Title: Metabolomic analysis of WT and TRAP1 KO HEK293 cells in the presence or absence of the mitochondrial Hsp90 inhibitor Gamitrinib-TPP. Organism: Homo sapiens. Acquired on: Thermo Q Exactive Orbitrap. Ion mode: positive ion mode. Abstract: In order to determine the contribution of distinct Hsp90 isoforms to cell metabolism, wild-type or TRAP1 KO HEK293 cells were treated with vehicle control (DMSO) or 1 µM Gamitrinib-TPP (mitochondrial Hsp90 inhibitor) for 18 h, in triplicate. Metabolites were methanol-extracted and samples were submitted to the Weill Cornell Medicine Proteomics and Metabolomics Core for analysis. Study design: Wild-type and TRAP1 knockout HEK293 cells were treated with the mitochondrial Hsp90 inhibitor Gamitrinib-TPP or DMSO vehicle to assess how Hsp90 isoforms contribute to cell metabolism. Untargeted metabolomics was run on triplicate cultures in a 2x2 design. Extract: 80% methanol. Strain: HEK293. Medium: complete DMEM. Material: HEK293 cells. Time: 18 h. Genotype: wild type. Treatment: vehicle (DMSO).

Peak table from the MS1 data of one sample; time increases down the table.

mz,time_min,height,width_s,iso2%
156.042,9.16,2.2e4,6,-
400.091,9.16,2.1e4,11,-
205.082,9.16,2.0e4,5,-
147.044,9.18,2.3e5,16,-
162.103,9.18,1.7e5,14,-
200.023,9.18,1.4e5,125,-
327.080,9.18,1.4e5,19,-
224.088,9.18,1.2e5,34,-
395.080,9.18,1.1e5,12,-
119.049,9.18,6.2e4,15,-
343.058,9.18,5.7e4,17,-
267.071,9.18,5.2e4,15,-
158.013,9.18,4.9e4,51,-
162.095,9.18,4.8e4,11,-
324.103,9.18,3.8e4,14,-
401.102,9.18,2.6e4,11,-
162.058,9.18,2.4e4,10,-
244.079,9.18,2.2e4,9,-
164.113,9.18,2.1e4,14,-
305.098,9.20,1.6e5,17,17
183.078,9.20,5.6e4,19,-
164.070,9.20,4.5e4,16,-
258.108,9.20,4.3e4,11,-
587.169,9.20,3.4e4,6,-
445.145,9.20,3.4e4,14,-
565.187,9.20,2.7e4,5,-
211.144,9.20,2.7e4,16,-
394.010,9.20,2.3e4,14,-
302.031,9.22,4.8e4,21,-
228.098,9.22,4.7e4,10,-
218.034,9.22,4.2e4,32,-
321.076,9.22,4.1e4,16,-
147.115,9.22,4.1e4,15,-
489.109,9.22,4.1e4,12,-
329.077,9.22,3.2e4,6,-
588.178,9.22,2.7e4,9,-
164.136,9.22,2.7e4,31,-
389.132,9.22,2.4e4,7,-
566.196,9.22,2.3e4,7,-
571.112,9.22,2.2e4,12,-
225.135,9.22,2.2e4,48,-
513.083,9.22,2.1e4,11,-
148.039,9.22,2.0e4,18,-
384.089,9.22,2.0e4,10,-
237.979,9.22,1.9e4,27,-
87.044,9.22,1.8e4,11,-
429.101,9.25,1.1e5,11,-
242.019,9.25,1.0e5,19,-
286.053,9.25,7.8e4,20,-
423.083,9.25,4.2e4,15,-
328.082,9.25,3.5e4,13,-
261.144,9.25,3.1e4,20,-
407.106,9.25,2.7e4,11,-
505.086,9.25,2.5e4,12,-
324.022,9.25,2.5e4,15,-
274.187,9.25,1.9e4,12,-
194.085,9.25,1.9e4,53,-
308.048,9.27,1.3e5,20,-
248.027,9.27,8.1e4,21,-
146.124,9.27,7.2e4,13,-
384.033,9.27,4.7e4,20,-
406.071,9.27,3.6e4,9,-
450.060,9.27,3.4e4,10,-
182.070,9.27,2.6e4,16,-
134.060,9.27,2.3e4,53,-
186.112,9.27,2.3e4,47,-
141.102,9.27,2.2e4,41,-
445.075,9.27,2.2e4,9,-
259.190,9.27,2.0e4,49,-
173.165,9.27,2.0e4,73,-
173.092,9.29,1.2e5,13,-
368.057,9.29,1.0e5,20,-
284.003,9.29,4.1e4,15,-
332.009,9.29,3.6e4,23,-
304.175,9.29,2.4e4,83,-
466.036,9.29,2.2e4,13,-
154.123,9.29,2.1e4,45,-
324.013,9.29,2.0e4,13,-
172.153,9.29,2.0e4,77,-
164.107,9.29,2.0e4,47,-
133.982,9.31,2.1e4,26,-
182.026,9.31,1.8e4,52,-
156.102,9.33,9.3e4,19,-
147.998,9.33,2.0e4,34,-
157.061,9.35,1.7e5,14,-
203.015,9.37,1.1e5,17,-
232.118,9.37,3.6e4,20,-
177.087,9.37,2.0e4,9,-
186.995,9.40,1.0e5,72,-
78.956,9.40,3.8e4,39,-
262.982,9.42,1.1e5,54,-
270.965,9.42,2.2e4,32,-
411.010,9.42,1.9e4,31,-
247.004,9.44,2.5e5,54,15
184.920,9.44,3.6e4,28,-
281.054,9.44,2.9e4,16,-
244.129,9.44,2.8e4,9,-
343.234,9.44,2.8e4,16,-
246.108,9.44,2.5e4,18,-
194.048,9.46,1.2e5,16,-
234.918,9.46,4.1e4,35,-
286.996,9.46,3.0e4,31,-
302.974,9.46,2.6e4,38,-
238.012,9.48,3.4e4,17,-
173.078,9.48,2.6e4,48,-
86.024,9.48,2.6e4,44,-
159.169,9.48,2.2e4,44,-
309.041,9.51,2.7e4,17,-
160.901,9.51,2.4e4,32,-
378.133,9.51,2.2e4,11,-
168.946,9.53,1.1e5,37,-
265.077,9.53,6.6e4,17,-
287.059,9.53,6.4e4,17,-
331.024,9.53,3.6e4,17,-
277.089,9.53,3.4e4,16,-
226.988,9.53,3.3e4,44,-
338.884,9.53,2.7e4,40,-
220.971,9.53,2.0e4,42,-
148.035,9.53,2.0e4,16,-
175.108,9.55,1.9e5,16,-
147.076,9.55,4.7e4,18,-
204.098,9.55,3.2e4,21,-
244.932,9.55,3.2e4,37,-
203.103,9.55,3.1e4,16,-
303.037,9.55,2.2e4,17,-
248.124,9.55,1.9e4,12,-
127.050,9.57,2.2e5,13,-
278.123,9.57,3.7e4,15,-
106.972,9.57,3.6e4,52,-
296.918,9.57,1.9e4,29,-
197.090,9.59,5.6e4,21,-
210.957,9.59,3.9e4,44,-
219.072,9.59,2.1e4,12,-
144.928,9.62,2.0e5,42,-
262.077,9.62,3.2e4,22,-
278.903,9.62,2.9e4,29,-
189.970,9.62,2.9e4,34,-
404.913,9.62,1.9e4,21,-
322.910,9.64,1.3e5,34,-
321.914,9.64,4.2e4,32,-
117.066,9.64,2.3e4,50,-
284.059,9.64,2.0e4,22,-
148.114,9.66,1.0e5,24,-
304.899,9.66,3.2e4,25,-
147.118,9.66,3.0e4,22,-
250.949,9.66,2.5e4,38,-
105.104,9.66,2.2e4,25,-
400.887,9.66,2.1e4,29,-
104.112,9.70,2.2e4,22,-
284.134,9.73,6.3e4,18,-
218.114,9.73,2.3e4,20,-
112.051,9.73,2.0e4,49,-
407.110,9.73,1.9e4,12,-
385.129,9.75,1.1e5,16,-
306.116,9.75,3.1e4,13,-
183.044,9.75,2.4e4,12,-
169.058,9.75,1.9e4,18,-
389.017,9.75,1.8e4,21,-
457.112,9.75,1.8e4,13,-
233.107,9.79,6.1e4,14,-
243.095,9.79,5.3e4,22,-
225.022,9.79,2.7e4,20,-
202.069,9.81,2.2e5,24,-
177.087,9.81,3.7e4,16,-
286.045,9.81,2.2e4,19,-
230.113,9.81,2.0e4,9,-
210.017,9.84,1.1e5,14,-
148.097,9.84,9.9e4,36,-
263.073,9.84,5.4e4,19,-
261.121,9.84,3.5e4,18,-
371.113,9.84,2.9e4,15,-
161.092,9.84,2.5e4,23,-
273.108,9.84,2.1e4,14,-
266.173,9.84,2.0e4,24,-
247.140,9.86,1.3e5,14,8
204.009,9.86,8.4e4,11,-
149.027,9.86,5.9e4,13,-
301.021,9.86,4.8e4,25,-
190.107,9.86,4.8e4,17,-
174.087,9.86,2.9e4,17,-
261.144,9.86,2.7e4,17,-
113.035,9.86,2.4e4,13,-
290.160,9.88,3.2e4,14,-
203.040,9.88,2.8e4,20,-
113.046,9.88,2.3e4,84,-
180.087,9.90,2.2e5,35,-
229.118,9.90,2.0e5,18,-
162.076,9.90,7.5e4,41,-
236.073,9.90,4.0e4,16,-
157.080,9.90,3.1e4,15,-
209.069,9.90,2.5e4,14,-
290.076,9.90,2.4e4,14,-
285.043,9.92,1.4e5,24,-
80.948,9.92,8.5e4,31,-
393.297,9.92,6.4e4,27,-
147.022,9.92,5.4e4,11,-
175.119,9.92,4.2e4,19,-
172.116,9.92,3.5e4,53,-
401.214,9.92,3.2e4,14,-
280.042,9.92,2.8e4,19,-
344.101,9.92,2.7e4,11,-
339.060,9.92,2.5e4,18,-
287.040,9.92,2.2e4,19,-
216.066,9.92,2.1e4,14,-
96.922,9.92,2.1e4,43,-
383.103,9.92,2.0e4,16,-
147.113,9.92,1.8e4,17,-
251.031,9.92,1.8e4,20,-
224.059,9.94,8.9e4,14,-
193.095,9.94,7.6e4,16,-
82.945,9.94,3.1e4,33,-
75.055,9.94,2.5e4,57,-
361.041,9.94,2.4e4,23,-
365.105,9.94,2.4e4,13,-
350.101,9.94,2.3e4,9,-
366.083,9.94,2.2e4,11,-
384.119,9.94,2.2e4,15,-
375.198,9.94,2.0e4,11,-
193.002,9.94,1.9e4,43,-
121.974,9.94,1.8e4,22,-
216.161,9.94,1.8e4,79,-
149.071,9.94,1.8e4,43,-
219.026,9.96,1.2e5,20,-
307.026,9.96,1.0e5,20,-
265.059,9.96,7.3e4,23,-
142.948,9.96,6.3e4,43,-
406.985,9.96,5.5e4,15,-
509.072,9.96,4.1e4,10,-
144.066,9.96,4.0e4,53,-
306.030,9.96,3.7e4,12,-
135.102,9.96,3.4e4,82,-
110.071,9.96,3.3e4,27,-
405.199,9.96,3.1e4,25,-
204.098,9.96,2.7e4,10,-
323.082,9.96,2.4e4,24,-
373.322,9.96,2.4e4,78,-
332.145,9.96,2.3e4,34,-
225.034,9.96,2.3e4,24,-
239.149,9.96,2.2e4,45,-
279.039,9.98,1.3e5,25,-
233.063,9.98,9.1e4,10,-
176.029,9.98,7.4e4,12,-
335.095,9.98,6.2e4,12,-
122.071,9.98,2.9e4,7,-
239.139,9.98,2.8e4,60,-
255.082,9.98,2.8e4,6,-
383.115,10.00,1.8e5,12,-
140.068,10.00,1.7e5,12,-
320.065,10.00,1.2e5,25,-
204.123,10.00,8.6e4,7,-
264.062,10.00,7.1e4,23,-
164.930,10.00,7.0e4,22,-
252.144,10.00,6.3e4,22,-
169.134,10.00,4.9e4,16,-
275.135,10.00,4.9e4,10,-
125.107,10.00,3.8e4,9,-
158.165,10.02,2.4e5,135,-
72.055,10.02,1.3e5,7,-
199.180,10.02,6.0e4,8,-
127.087,10.02,5.7e4,19,-
258.043,10.02,5.5e4,8,-
304.088,10.02,5.4e4,19,-
424.996,10.02,5.3e4,23,-
413.083,10.02,5.2e4,10,-
459.102,10.02,4.5e4,16,-
277.075,10.02,4.4e4,7,-
228.196,10.02,4.0e4,4,-
144.048,10.02,3.9e4,9,-
494.078,10.02,1.9e4,12,-
216.033,10.04,9.7e4,10,-
235.080,10.04,6.7e4,21,-
115.087,10.04,2.2e4,5,-
87.079,10.06,1.6e5,6,-
108.081,10.06,1.0e5,148,-
192.014,10.06,1.0e5,11,-
210.054,10.06,8.3e4,12,-
145.097,10.06,5.6e4,20,-
329.092,10.08,1.4e5,11,-
263.160,10.08,9.6e4,4,-
307.098,10.08,8.5e4,6,-
212.017,10.08,6.7e4,8,-
394.130,10.08,6.4e4,8,-
138.055,10.08,5.9e4,12,-
343.087,10.08,5.2e4,10,-
367.119,10.08,4.7e4,20,-
195.085,10.10,2.5e5,17,-
438.179,10.10,1.8e5,12,-
334.121,10.10,1.7e5,15,-
345.137,10.10,9.3e4,10,-
255.094,10.10,7.0e4,12,-
389.179,10.12,1.8e5,13,-
154.065,10.12,1.7e5,8,-
138.091,10.12,9.4e4,11,-
675.221,10.12,8.6e4,10,-
525.285,10.12,8.2e4,10,-
128.107,10.12,7.2e4,7,-
388.098,10.12,3.6e4,11,-
126.091,10.14,7.0e4,29,-
286.125,10.14,6.4e4,9,-
271.071,10.14,3.8e4,11,-
411.161,10.16,2.7e5,11,-
366.116,10.16,2.7e5,23,-
72.055,10.16,2.4e5,17,-
542.231,10.16,1.2e5,8,-
365.146,10.16,1.0e5,13,-
249.156,10.18,2.7e5,18,-
343.164,10.18,2.2e5,18,-
547.268,10.18,2.2e5,8,-
190.130,10.18,1.9e5,12,-
522.171,10.18,1.5e5,12,-
426.168,10.18,1.1e5,6,-
496.215,10.18,9.2e4,7,-
247.129,10.18,7.4e4,11,-
301.101,10.18,3.1e4,7,-
521.175,10.18,2.2e4,7,-
87.055,10.18,2.1e4,14,-
115.050,10.20,7.1e4,8,-
87.079,10.22,2.6e5,15,-
317.081,10.22,9.5e4,12,-
243.082,10.22,3.1e4,14,-
152.022,10.24,1.6e5,17,-
396.129,10.24,6.7e4,12,-
161.092,10.26,1.9e5,13,-
120.069,10.26,1.8e5,16,-
457.133,10.26,1.0e5,10,-
331.110,10.26,9.8e4,6,-
135.084,10.26,9.6e4,21,-
202.056,10.26,7.8e4,7,-
414.144,10.26,6.7e4,8,-
462.179,10.26,4.1e4,6,-
120.061,10.28,1.8e5,9,-
436.139,10.28,8.1e4,6,-
309.128,10.28,7.5e4,6,-
199.056,10.28,6.6e4,19,-
380.151,10.30,2.6e5,10,-
156.068,10.30,2.4e5,10,-
390.105,10.30,2.3e5,8,-
287.146,10.30,1.5e5,11,-
173.030,10.30,1.3e5,14,-
352.078,10.30,9.8e4,6,-
407.075,10.30,9.6e4,7,-
230.045,10.30,8.1e4,5,-
97.076,10.30,7.3e4,20,-
441.156,10.30,7.2e4,7,-
318.097,10.30,6.4e4,7,-
258.094,10.30,3.1e4,10,-
87.055,10.30,2.0e4,8,-
330.096,10.32,2.0e5,10,-
244.079,10.32,1.8e5,10,-
383.115,10.32,1.7e5,12,-
250.051,10.32,1.4e5,19,-
402.133,10.32,1.3e5,8,-
180.003,10.32,1.3e5,14,-
151.048,10.32,1.2e5,8,-
214.067,10.32,1.2e5,12,-
488.178,10.32,1.1e5,7,-
329.100,10.32,7.5e4,5,-
283.075,10.32,7.5e4,10,-
424.115,10.32,7.3e4,8,-
198.097,10.32,7.1e4,34,-
79.990,10.32,6.5e4,11,-
221.988,10.32,6.2e4,7,-
406.078,10.32,2.6e4,7,-
130.063,10.34,1.5e5,14,-
385.003,10.34,1.4e5,17,-
262.128,10.34,1.3e5,11,-
121.063,10.34,1.1e5,16,-
156.065,10.34,1.0e5,7,-
126.055,10.34,9.7e4,50,-
261.093,10.34,8.8e4,14,-
341.080,10.34,8.3e4,7,-
284.135,10.34,7.3e4,7,-
226.080,10.34,7.0e4,8,-
266.109,10.34,5.2e4,11,-
98.060,10.34,5.1e4,20,-
440.092,10.34,5.1e4,8,-
363.028,10.34,1.9e4,7,-
291.021,10.36,2.2e5,10,-
350.088,10.36,1.8e5,10,-
307.026,10.36,1.5e5,12,-
219.026,10.36,1.1e5,12,-
198.209,10.36,1.0e5,26,-
179.056,10.36,9.0e4,12,-
335.094,10.36,7.5e4,10,-
299.052,10.36,6.7e4,6,-
308.114,10.36,6.6e4,11,-
124.039,10.36,6.4e4,8,-
446.109,10.36,6.1e4,8,-
145.097,10.36,6.0e4,17,-
169.080,10.36,5.7e4,16,-
76.039,10.36,5.4e4,22,-
216.015,10.36,4.9e4,10,-
406.985,10.36,4.5e4,7,-
126.078,10.36,4.1e4,13,-
111.055,10.38,1.5e5,23,-
328.106,10.38,1.2e5,11,-
251.054,10.38,8.6e4,7,-
113.071,10.38,7.9e4,6,-
166.054,10.38,7.5e4,12,-
193.095,10.38,6.8e4,6,-
